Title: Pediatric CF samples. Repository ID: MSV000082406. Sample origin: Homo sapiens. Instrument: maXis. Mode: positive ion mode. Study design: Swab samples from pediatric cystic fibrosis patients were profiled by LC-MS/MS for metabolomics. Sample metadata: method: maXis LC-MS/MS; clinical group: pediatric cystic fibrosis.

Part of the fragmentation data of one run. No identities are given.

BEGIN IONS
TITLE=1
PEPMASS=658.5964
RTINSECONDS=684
656.4810 24
655.4958 33
638.6132 15
599.4752 18
459.3730 19
396.3159 19
385.2265 15
373.2230 21
371.2149 25
347.2114 25
344.2250 18
335.1824 14
319.1774 22
317.1672 22
311.2870 102
310.2820 224
309.2764 999
309.1696 14
309.1011 14
247.0860 19
227.2001 16
197.0695 18
195.1205 23
177.1127 23
171.1135 19
151.0798 18
133.0841 14
119.0880 15
END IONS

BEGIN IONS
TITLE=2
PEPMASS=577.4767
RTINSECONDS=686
577.4771 818
575.4653 284
517.3577 54
397.3586 32
366.1413 107
365.1287 160
338.0849 31
337.1025 157
321.2418 103
320.2217 34
319.2241 185
291.1823 34
281.3055 47
267.1561 33
262.2645 42
261.0995 47
255.2327 33
241.1500 47
228.2012 388
227.1989 999
215.1870 34
184.0917 29
183.1021 174
155.1082 60
149.1297 44
147.1270 35
137.0935 80
131.0864 41
END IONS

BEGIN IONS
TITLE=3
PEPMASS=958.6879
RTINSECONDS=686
958.6860 999
956.7496 385
956.7049 630
955.7346 614
955.6566 429
955.1928 290
954.7391 515
912.6287 377
894.6061 274
793.5248 353
735.4761 324
679.4518 334
505.3452 324
415.8276 267
389.7690 292
319.7460 357
302.2060 288
299.7272 381
291.2181 833
273.1810 312
270.7023 296
233.1716 399
217.1818 269
215.1462 428
175.1300 419
117.0909 466
115.0743 391
99.0803 432
END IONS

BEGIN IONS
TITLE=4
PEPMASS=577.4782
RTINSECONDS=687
577.4734 409
575.7700 29
575.4609 340
377.2738 49
365.1411 100
338.1034 89
337.1014 51
321.2402 57
320.2241 80
319.2215 208
291.1845 43
282.2759 28
262.1062 37
261.1073 41
228.2021 195
227.1981 999
215.1800 27
206.0841 28
189.1663 27
179.1026 31
177.1262 33
162.9980 27
151.1096 32
148.1215 27
133.1028 36
126.0636 31
125.0586 30
121.0402 38
END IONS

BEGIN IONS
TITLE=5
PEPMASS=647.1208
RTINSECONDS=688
645.5094 114
645.4676 75
644.4964 78
643.4686 85
622.4091 41
621.4143 118
563.3741 135
506.3389 66
505.3387 66
503.3209 56
496.3236 59
448.2998 45
447.2882 136
438.2863 47
389.2557 94
387.2337 95
380.2433 62
351.2172 38
349.2519 38
337.1028 999
331.2299 70
291.2142 62
255.1517 67
233.1726 179
186.1218 51
175.1326 160
157.1185 74
117.0912 199
END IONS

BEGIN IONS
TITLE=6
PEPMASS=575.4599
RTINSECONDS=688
575.4604 361
573.4622 48
573.3922 49
572.4390 24
558.4948 27
463.2979 87
365.1292 35
338.1013 63
337.1057 165
321.2396 43
319.2215 165
300.2556 23
291.1902 29
284.2654 29
266.1725 23
261.1295 23
261.1031 39
259.1033 23
228.2039 149
227.1991 999
203.1050 30
183.1039 25
183.0506 27
181.0860 28
131.0825 25
125.1351 23
109.0988 32
95.0852 23
END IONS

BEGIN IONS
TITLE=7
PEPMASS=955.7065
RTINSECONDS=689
955.7097 846
953.7419 267
953.6668 277
951.7570 219
848.6431 231
796.5524 232
795.5229 215
737.4968 341
680.4617 247
679.4545 455
616.4534 227
563.3823 229
465.3430 261
447.3023 347
349.2611 375
347.2437 213
302.2075 391
291.2155 520
273.1837 268
255.1544 229
233.1709 495
215.1651 361
195.1490 245
175.1319 999
159.1367 341
157.1217 464
117.0921 356
87.0432 259
END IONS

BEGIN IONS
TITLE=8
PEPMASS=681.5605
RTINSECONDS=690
681.5631 812
679.5473 75
679.4708 20
678.5325 44
619.5067 15
401.2290 79
368.1445 15
367.1415 38
366.1374 224
365.1353 999
361.2322 15
339.1126 19
338.1073 118
337.1035 530
297.1640 19
285.2711 18
284.2663 25
283.2629 28
267.1559 24
251.1611 17
249.1432 13
243.0999 16
223.1299 26
153.0901 24
151.1134 37
141.0879 16
133.1072 15
123.0821 14
END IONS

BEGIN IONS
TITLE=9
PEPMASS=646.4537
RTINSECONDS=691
644.4835 280
643.4903 523
622.4328 226
621.4199 735
619.4139 247
564.3787 347
563.3741 632
561.3594 219
505.3376 752
503.3214 426
496.3282 386
467.3145 210
465.3410 230
448.2957 304
447.2899 795
445.2752 348
438.2834 216
389.2519 779
387.2328 238
337.1047 933
313.1993 266
273.1896 204
233.1746 571
186.1237 304
175.1321 697
157.1217 575
117.0912 999
108.0875 213
END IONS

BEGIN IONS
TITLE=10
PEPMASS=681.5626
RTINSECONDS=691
681.5656 739
679.6111 24
679.5436 76
679.4914 15
678.5366 14
665.5613 10
540.8561 11
401.2295 18
397.2621 21
367.1460 41
366.1370 200
365.1355 999
339.1107 23
338.1096 84
337.1041 488
297.1714 12
285.2678 23
284.2644 79
283.2614 47
279.1573 14
244.1120 14
243.0971 38
227.1989 14
227.1693 10
209.1146 24
189.1590 13
171.1190 14
107.9679 11
END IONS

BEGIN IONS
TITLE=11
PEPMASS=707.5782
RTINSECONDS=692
707.5780 999
705.5246 28
705.4771 15
704.5187 26
703.5543 18
429.3011 14
427.3015 20
402.3431 13
401.2170 14
393.2150 13
367.1471 27
366.1383 118
365.2602 16
365.1345 583
312.2955 28
311.2854 87
310.2805 39
309.2752 53
283.2616 22
269.2453 15
252.1872 13
228.1999 33
227.2010 119
179.1523 18
173.1049 24
161.1254 25
134.0787 15
99.0416 14
END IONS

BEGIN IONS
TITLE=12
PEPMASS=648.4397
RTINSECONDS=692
648.4389 192
645.4922 28
622.4249 32
621.4628 21
621.4142 55
564.3813 25
563.3753 64
505.3389 78
496.3327 21
467.3049 41
448.2969 21
447.2931 63
438.2909 31
409.2711 24
390.2548 26
389.2533 47
338.1060 110
337.1035 999
331.2099 30
313.1938 23
291.2089 21
273.1832 27
233.1729 32
215.1463 39
175.1323 40
157.1205 27
117.0916 32
115.0752 33
END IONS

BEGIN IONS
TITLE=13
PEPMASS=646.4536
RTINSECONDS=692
643.4929 204
622.4204 209
621.4177 912
619.3986 218
563.3755 561
561.3627 346
505.3348 867
467.3039 218
448.2921 303
447.2898 999
409.7694 187
409.2678 261
390.2536 179
389.2521 780
380.2483 242
371.2449 234
351.2208 175
337.1036 527
331.2059 189
313.1977 262
291.2173 273
233.1744 583
215.1442 350
186.1239 350
175.1328 900
157.1016 228
117.0908 898
115.0747 249
END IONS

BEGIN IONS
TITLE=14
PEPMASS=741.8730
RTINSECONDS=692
739.6074 509
737.4994 534
679.4543 414
676.5890 359
641.9272 294
621.4073 353
619.3984 248
563.3672 431
525.3405 302
505.3338 585
467.3038 269
447.2929 641
438.2927 474
425.3132 272
409.2620 263
397.3776 342
389.2508 303
349.2585 290
291.2179 476
273.1783 468
233.1714 999
215.1471 330
186.1258 709
175.1343 899
157.1220 252
117.0918 681
115.0740 338
108.0878 247
END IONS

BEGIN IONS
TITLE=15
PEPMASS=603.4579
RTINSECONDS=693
603.4532 222
601.4721 271
574.3979 55
505.3280 55
366.1393 47
365.1359 290
320.1940 247
319.1867 999
318.1719 61
317.1698 93
313.2726 49
308.2644 43
305.1734 63
303.1811 84
283.2625 107
277.1515 45
269.1999 55
255.2301 63
234.1169 56
227.2009 72
213.1700 44
208.0991 45
203.1053 43
195.0950 50
157.1040 51
145.1025 75
137.0935 69
119.0830 54
END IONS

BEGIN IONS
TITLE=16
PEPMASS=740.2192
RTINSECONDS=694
737.5717 221
737.5011 288
679.4662 595
676.5912 249
621.4172 324
563.3743 301
505.3322 358
496.3351 199
467.8062 175
467.3050 189
447.2971 231
418.2820 170
409.2689 309
398.2732 194
397.3857 176
389.2527 292
380.2440 194
291.2094 438
273.1866 330
244.1664 235
234.1811 225
233.1739 999
215.1560 240
186.1237 300
175.1338 848
157.1232 460
117.0909 717
115.0760 340
END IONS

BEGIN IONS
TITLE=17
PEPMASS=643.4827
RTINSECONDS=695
643.4786 370
641.4911 277
640.5403 186
622.4139 172
621.4119 667
564.3813 243
563.3764 624
506.3326 202
505.3327 622
503.3192 247
466.3001 186
448.2959 206
447.2922 719
425.3106 166
409.2631 278
389.2463 476
371.2426 199
331.2086 243
313.2016 174
291.2142 415
273.1828 290
244.1648 290
233.1740 857
215.1415 250
186.1212 389
175.1343 999
157.1218 279
117.0906 558
END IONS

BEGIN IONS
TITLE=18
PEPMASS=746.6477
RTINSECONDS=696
746.6510 129
744.8353 413
744.5441 73
737.4955 113
680.4625 200
679.4744 111
678.6107 73
677.5911 177
676.5846 179
582.4019 84
545.3552 90
525.8457 104
525.3402 81
496.8274 84
468.3047 82
467.3043 106
463.3561 101
447.2937 85
438.7881 84
438.2873 137
409.2701 231
342.2140 97
311.2893 125
310.2795 244
309.2772 999
264.2673 146
255.1538 80
117.0892 83
END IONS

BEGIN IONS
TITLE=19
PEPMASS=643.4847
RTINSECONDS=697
643.4788 348
641.4787 237
622.4197 172
621.4190 619
564.3771 221
563.3760 435
506.3372 144
505.3315 619
467.8118 225
448.2960 166
447.2920 999
438.2854 195
409.2687 171
389.2505 443
349.2532 210
331.2066 189
313.1971 405
291.2146 400
244.1656 380
233.1739 779
215.1439 261
197.1126 145
186.1234 244
175.1326 684
157.1224 369
117.0894 589
115.0746 224
108.0869 193
END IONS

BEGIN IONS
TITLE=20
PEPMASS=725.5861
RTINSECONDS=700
725.5849 999
723.5754 338
666.7822 67
558.4940 79
417.2161 125
411.3580 119
400.2642 86
398.3741 91
397.3912 78
381.2727 62
381.1523 60
359.2208 117
337.0979 62
331.7200 78
286.2620 68
285.2669 66
227.1940 158
187.1350 72
183.1488 72
173.1393 61
171.1182 64
158.1309 69
155.0821 78
149.1293 89
147.1166 110
139.1123 68
137.0931 75
135.0792 103
END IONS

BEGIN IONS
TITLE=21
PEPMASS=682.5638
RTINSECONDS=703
682.5668 446
680.5662 70
679.5511 86
645.4457 23
409.2671 29
403.2413 26
402.2406 40
401.2638 32
401.2249 203
379.2421 24
367.1380 43
366.1387 422
365.1344 999
362.2482 29
361.2335 79
343.2182 30
339.1049 38
338.1050 106
337.1020 367
283.2598 38
280.2696 22
279.1595 21
251.1602 25
227.1982 34
199.1440 25
183.1009 31
165.0935 22
127.0744 27
END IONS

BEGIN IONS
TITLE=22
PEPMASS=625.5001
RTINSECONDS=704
625.4991 999
623.5205 254
623.4622 178
622.5472 147
471.3821 190
458.3742 70
411.3529 81
344.3358 57
317.1693 89
299.1404 53
283.1632 61
235.1710 83
232.1761 76
228.2041 74
225.1114 57
216.9235 50
213.1164 73
212.0966 52
211.0847 61
195.0075 67
183.1056 84
162.0658 56
153.0955 72
133.1008 85
132.9861 75
127.0400 62
107.0872 57
99.0422 51
END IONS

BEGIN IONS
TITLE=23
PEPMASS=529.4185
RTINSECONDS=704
529.4142 190
527.4077 30
513.3823 82
443.4227 30
388.9310 30
327.2291 34
311.2963 81
259.1012 32
249.1008 30
246.1780 37
244.2199 36
243.1288 65
228.2066 112
227.1992 999
216.0695 49
191.0648 39
190.0350 33
177.1044 32
158.9630 74
155.1074 45
151.0797 32
133.0808 31
109.0641 27
END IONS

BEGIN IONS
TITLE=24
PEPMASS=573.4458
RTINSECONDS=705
573.4471 157
570.5241 28
365.1305 58
337.1024 147
325.1935 33
311.2933 59
311.2515 31
291.2903 33
291.1941 225
284.2926 33
283.2642 83
265.2209 36
264.1574 35
263.1650 65
262.1050 29
261.1540 80
261.1071 96
259.1262 40
251.1934 30
240.2367 38
233.1126 103
227.1996 999
227.1646 43
205.0452 35
174.0998 33
167.0474 37
151.0783 78
134.1049 39
END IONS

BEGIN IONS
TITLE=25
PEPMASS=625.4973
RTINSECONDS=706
625.4976 999
623.5301 183
623.4919 161
622.5317 135
454.3409 73
397.2909 77
343.2239 119
337.1068 85
329.1755 64
323.2440 60
317.1675 100
313.2995 68
313.2080 95
283.2694 69
243.1740 67
228.2047 74
227.1974 61
211.1669 77
195.0985 115
183.1061 157
181.1210 65
180.0506 61
165.0982 63
159.1168 70
149.1295 61
149.0954 65
137.0512 68
99.0433 110
END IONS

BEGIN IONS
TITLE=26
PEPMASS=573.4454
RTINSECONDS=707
573.4470 255
571.3862 31
451.2202 32
366.1373 77
337.1028 193
332.2151 27
316.2390 30
311.2923 58
291.1924 152
284.2561 44
283.2645 40
271.1943 51
270.2831 33
263.1579 56
262.1073 31
261.1418 29
261.1093 42
259.1305 29
255.1746 29
241.2097 37
235.1313 52
233.1131 212
228.2018 55
227.2307 71
227.1983 999
163.1515 37
135.0031 46
96.0878 34
END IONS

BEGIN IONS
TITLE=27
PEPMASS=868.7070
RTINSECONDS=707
868.7059 425
866.6638 711
865.7905 82
865.6886 295
865.6122 177
864.6682 89
704.6145 74
647.9048 74
584.4415 72
583.4259 97
541.4562 72
527.3120 78
390.2285 76
365.1302 142
297.2827 174
297.1606 72
285.2695 79
283.2619 112
273.1861 76
262.1566 76
255.2308 999
216.9199 74
211.2045 99
193.1205 77
185.1628 72
178.1250 84
135.0464 75
123.1219 81
END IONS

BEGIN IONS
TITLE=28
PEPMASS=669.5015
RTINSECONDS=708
669.5037 586
667.7855 199
667.5460 245
667.4534 498
667.1093 196
666.5657 641
665.5690 151
648.4479 123
648.0974 131
441.3121 111
389.2329 200
387.2500 138
386.2470 244
385.2320 999
383.2133 115
366.1413 132
365.1308 555
333.1693 95
329.1974 144
325.1962 171
284.2633 98
283.2590 167
281.1364 113
280.2018 99
263.1252 241
261.1020 97
247.1671 95
151.1141 234
END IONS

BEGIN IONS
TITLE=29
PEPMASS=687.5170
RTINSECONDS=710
687.5195 492
685.4985 334
684.5513 329
683.5471 191
677.4563 94
621.4095 71
578.3968 76
443.3493 73
431.2840 72
404.2463 198
403.2467 999
401.2307 284
377.3219 88
377.2361 105
355.2289 90
340.2542 89
337.3103 127
319.1929 118
293.2040 73
291.1529 69
285.1797 72
283.2680 183
226.9580 76
211.1276 80
191.1433 78
187.1429 97
173.0798 90
149.0619 105
END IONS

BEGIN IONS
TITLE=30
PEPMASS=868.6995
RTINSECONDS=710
868.6961 541
866.6802 895
865.6873 443
724.4996 102
716.4696 87
692.6525 100
668.4940 86
581.4273 161
509.3936 84
505.4148 86
501.3839 89
429.2246 90
379.1808 94
343.2844 96
323.1153 239
284.2634 91
256.2299 462
255.2293 999
255.0494 102
239.1563 101
183.2101 88
177.1691 87
151.1121 125
149.1269 86
147.1131 149
133.0836 228
117.0876 83
115.0737 89
END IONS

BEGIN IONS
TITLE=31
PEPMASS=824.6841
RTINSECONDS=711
824.6834 547
822.6698 103
822.6158 81
822.5483 59
821.6783 105
807.5674 96
803.5641 106
617.5820 67
565.4294 64
543.3992 56
506.3496 114
411.3697 66
337.1022 59
329.2121 56
285.1759 56
283.2591 181
271.2678 73
256.2336 131
255.2298 999
235.1586 58
233.1131 65
231.1353 56
228.1437 56
209.1504 74
151.0968 60
149.1279 106
135.0983 57
133.0848 143
END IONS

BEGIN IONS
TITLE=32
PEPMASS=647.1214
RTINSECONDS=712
645.4877 298
644.4948 50
643.4824 50
622.4296 35
621.4175 115
563.3808 69
545.3719 44
505.3234 67
467.8180 37
467.3057 67
447.2860 111
409.2773 58
389.2582 113
371.2424 41
365.1264 41
351.2308 33
339.3171 36
337.1042 999
335.2212 33
317.1773 45
307.1550 44
283.2647 38
244.1635 51
233.1757 43
195.1227 36
186.1263 56
175.1277 51
117.0916 85
END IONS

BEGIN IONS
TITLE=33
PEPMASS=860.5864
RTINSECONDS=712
857.7020 70
857.6179 53
856.5897 59
853.6007 61
796.5482 50
795.5589 47
794.6476 56
794.6038 103
793.5968 385
792.5946 999
729.9978 49
679.4464 47
663.5927 58
662.6052 81
564.3765 61
549.4304 125
548.4406 46
546.3991 45
523.4052 66
501.3817 54
425.3805 67
387.2175 49
239.1571 44
233.1704 66
189.1626 60
183.1077 53
132.9855 44
108.0845 71
END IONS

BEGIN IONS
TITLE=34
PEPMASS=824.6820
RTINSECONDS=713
824.6844 306
822.7083 89
822.6593 155
822.2219 71
821.6593 150
820.5988 60
745.4992 62
687.5690 50
614.9805 51
510.3658 56
508.4213 49
474.3369 49
413.2837 51
357.2194 50
353.1975 51
337.1053 73
333.1880 59
300.2541 50
299.2567 100
297.2797 69
256.2350 151
255.2311 999
235.1358 60
213.0398 50
175.1281 53
109.1016 110
107.0685 49
95.0883 56
END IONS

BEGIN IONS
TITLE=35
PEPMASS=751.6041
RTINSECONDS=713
751.6094 999
749.6028 280
749.4401 78
749.0313 96
748.5849 148
685.4596 81
470.2563 102
469.2851 227
458.2792 88
441.2905 107
351.2131 103
338.1059 81
337.1062 95
327.2191 115
326.2429 110
311.2961 192
310.2849 144
309.2775 198
291.2233 103
273.1808 81
262.2519 91
259.2354 85
239.1845 94
233.1817 112
223.1633 77
215.1401 94
157.1272 111
115.0750 79
END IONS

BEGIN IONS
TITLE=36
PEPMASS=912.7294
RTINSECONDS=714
912.7316 486
910.7432 233
910.6557 271
909.7064 260
909.5950 114
906.6653 87
872.5855 91
656.4166 88
618.4551 85
600.5210 85
599.4661 95
596.4585 127
559.4758 89
512.4017 105
501.4037 88
433.2656 147
427.7897 97
427.2901 106
371.0997 100
283.2756 110
277.1801 89
255.2311 999
233.1712 115
226.9509 135
202.1678 101
177.1191 88
159.1211 144
149.1362 87
END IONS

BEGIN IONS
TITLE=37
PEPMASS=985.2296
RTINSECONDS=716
985.2288 708
983.7052 485
981.7213 383
911.6208 291
853.5727 286
795.5250 502
790.5760 305
621.4057 326
563.3822 376
447.2879 280
418.7923 293
386.7891 435
367.2796 451
360.2576 288
331.2209 362
299.7323 351
292.2200 297
244.1628 410
233.1755 999
215.1421 376
197.1156 282
175.1299 736
159.1367 523
157.1214 397
133.0755 280
117.0922 544
101.0925 311
99.0631 336
END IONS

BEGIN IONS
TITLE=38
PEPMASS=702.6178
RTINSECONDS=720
700.5554 121
699.5405 148
651.7686 33
579.4552 26
503.2982 29
423.3116 41
415.2520 27
390.2047 37
389.2319 36
377.2228 27
365.1310 147
317.2931 30
311.2906 59
310.2802 109
309.2787 999
309.2072 43
301.0510 33
259.2354 27
239.1486 35
228.9608 26
177.1133 26
165.0851 29
163.0744 32
158.9794 38
141.1284 30
121.0985 37
97.0633 30
79.0569 39
END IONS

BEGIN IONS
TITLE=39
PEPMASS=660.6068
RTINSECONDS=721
657.5103 33
622.4243 20
621.4251 54
564.3845 40
563.3757 56
561.3759 17
554.8849 22
545.3669 24
505.3322 40
487.3257 20
467.3038 17
447.2923 68
429.2812 36
389.2473 37
380.2558 20
312.2948 21
311.2906 136
310.2814 273
309.2772 999
291.2167 26
234.1810 27
233.1717 56
175.1321 59
157.1224 32
155.1217 16
117.0920 76
115.0763 19
111.0779 18
END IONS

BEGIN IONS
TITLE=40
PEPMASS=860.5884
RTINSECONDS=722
858.6547 100
857.6703 178
820.7057 66
807.0550 64
795.5571 76
794.6151 86
793.6000 456
792.5884 999
738.5410 67
737.5264 77
698.6282 63
679.4578 97
601.4672 67
582.4344 91
563.3843 70
541.4236 64
537.3966 70
443.3109 64
337.0994 82
285.1969 61
277.1843 88
275.1992 68
259.1625 103
213.1569 78
176.1367 65
141.0950 76
117.0918 78
117.0628 68
END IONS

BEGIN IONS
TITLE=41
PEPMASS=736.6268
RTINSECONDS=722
736.6291 118
734.8855 82
734.6143 101
734.5236 58
733.6152 176
602.5066 68
545.3878 57
453.3034 170
438.7766 61
425.3377 64
424.3676 58
392.3165 58
339.3273 73
330.2478 58
297.2753 137
284.2644 137
283.2602 243
256.2371 190
255.2314 999
175.1364 77
166.1291 64
165.1293 74
133.0985 60
133.0857 61
127.1487 58
117.0738 73
97.0620 61
94.0596 62
END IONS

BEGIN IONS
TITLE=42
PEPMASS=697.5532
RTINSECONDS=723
697.5538 999
695.5739 457
695.5294 195
695.2275 53
694.5712 131
694.5212 160
631.4436 55
553.4005 60
415.2910 86
411.2524 57
409.3724 53
385.1913 58
379.1620 59
337.1003 106
329.2052 62
284.2649 64
283.2563 88
283.1731 63
271.1520 57
256.2426 56
255.2296 71
225.1435 63
213.1132 56
175.1537 59
145.0768 61
125.0946 58
111.0781 84
109.1024 85
END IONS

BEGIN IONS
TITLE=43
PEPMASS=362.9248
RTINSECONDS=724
361.2389 57
360.3591 60
243.0974 335
226.9500 121
226.0547 57
165.0782 143
164.0725 272
163.0738 999
158.9655 423
149.0129 74
109.0670 72
106.0364 160
105.0708 56
105.0325 591
90.9759 150
83.0850 90
END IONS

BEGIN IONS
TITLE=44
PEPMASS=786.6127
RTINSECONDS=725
786.6095 999
784.6146 228
783.6410 252
783.5927 330
764.8698 130
754.8242 161
621.4773 151
483.3754 136
470.3094 137
466.2910 143
445.2289 836
397.3791 115
375.2009 127
367.2149 122
309.2788 178
298.1365 132
297.0971 399
283.2627 156
279.0800 141
256.2433 120
244.0691 158
235.0945 147
219.1702 113
197.0195 127
163.1449 226
139.1073 133
119.1238 130
93.0703 127
END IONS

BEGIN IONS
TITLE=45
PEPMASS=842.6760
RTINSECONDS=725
840.6979 150
840.6368 174
840.5831 106
737.4930 151
707.6443 138
707.5015 117
706.6165 122
706.5717 105
704.6118 258
682.6415 123
681.6310 179
680.6139 999
679.4424 312
662.6262 178
523.4071 132
505.3477 112
495.2979 117
447.2874 145
445.2592 142
438.2850 173
322.2168 132
244.1628 172
226.9565 132
195.1344 132
175.1319 326
157.1267 150
125.0942 141
117.0902 143
END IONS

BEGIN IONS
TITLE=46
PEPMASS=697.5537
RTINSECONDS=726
697.5516 999
695.5726 525
695.5261 231
695.4763 108
671.4641 87
631.4770 127
599.4160 93
553.8605 121
467.2990 97
443.3255 84
438.3398 97
430.2680 84
413.2799 120
411.2455 125
387.2452 90
385.2421 157
383.2169 130
381.1050 135
359.2212 118
309.2844 106
271.1187 90
256.2300 102
233.0718 127
223.1291 85
190.1650 98
181.1271 90
166.0945 96
125.1335 84
END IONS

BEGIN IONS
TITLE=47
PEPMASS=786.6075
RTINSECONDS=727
786.6118 999
784.6126 170
783.6104 195
782.6182 84
767.6022 79
765.1967 106
728.5277 71
677.4152 85
667.5065 94
582.4565 73
562.3659 83
531.2283 75
471.3057 85
445.2247 113
404.2441 91
354.1568 85
353.1559 111
335.1182 74
297.0934 133
279.1443 89
279.0806 120
257.2332 107
256.2343 111
207.1011 77
165.0972 69
158.1282 89
157.1027 68
95.0486 68
END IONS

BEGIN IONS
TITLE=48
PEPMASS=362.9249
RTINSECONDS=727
360.2115 81
320.1492 80
293.9018 93
244.1031 119
243.1525 118
243.1024 140
243.0751 146
223.0142 70
164.0814 132
163.0732 999
159.0358 107
158.9616 78
131.0900 85
106.0356 59
105.0335 460
90.9803 256
END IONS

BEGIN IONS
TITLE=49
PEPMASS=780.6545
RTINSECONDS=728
780.6542 242
778.6344 34
778.5661 63
777.6090 65
761.5380 29
612.4198 27
496.3375 45
433.3016 30
431.3350 30
382.2469 32
333.2681 31
329.1929 27
299.2611 30
297.2797 28
283.2650 111
271.2670 31
262.1461 31
256.2331 265
255.2308 999
235.2385 29
235.0907 27
227.2388 58
189.1245 40
177.1082 35
175.1412 27
137.1277 32
133.0871 30
123.1236 31
END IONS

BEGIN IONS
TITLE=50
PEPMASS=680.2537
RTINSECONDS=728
677.5543 11
676.5634 10
398.2787 17
397.2655 23
369.2302 13
367.1457 39
366.1382 231
365.1341 999
339.1124 21
338.1075 123
337.1037 464
316.2875 10
284.2632 30
283.2606 76
282.2820 14
243.1047 24
227.9593 11
225.1606 10
119.0859 18
END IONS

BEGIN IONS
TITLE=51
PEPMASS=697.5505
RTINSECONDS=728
697.5574 999
695.8813 88
695.5836 611
695.5270 114
694.5313 96
632.4697 139
631.4622 112
439.3189 134
417.2552 97
415.2744 164
413.3026 87
413.2662 96
411.2446 85
401.2561 132
385.2257 102
383.2272 111
380.1485 87
338.0999 108
331.1582 107
325.2075 135
317.9907 115
283.2664 147
263.2498 86
261.1961 89
233.0785 100
207.1008 92
186.1307 107
158.9610 92
END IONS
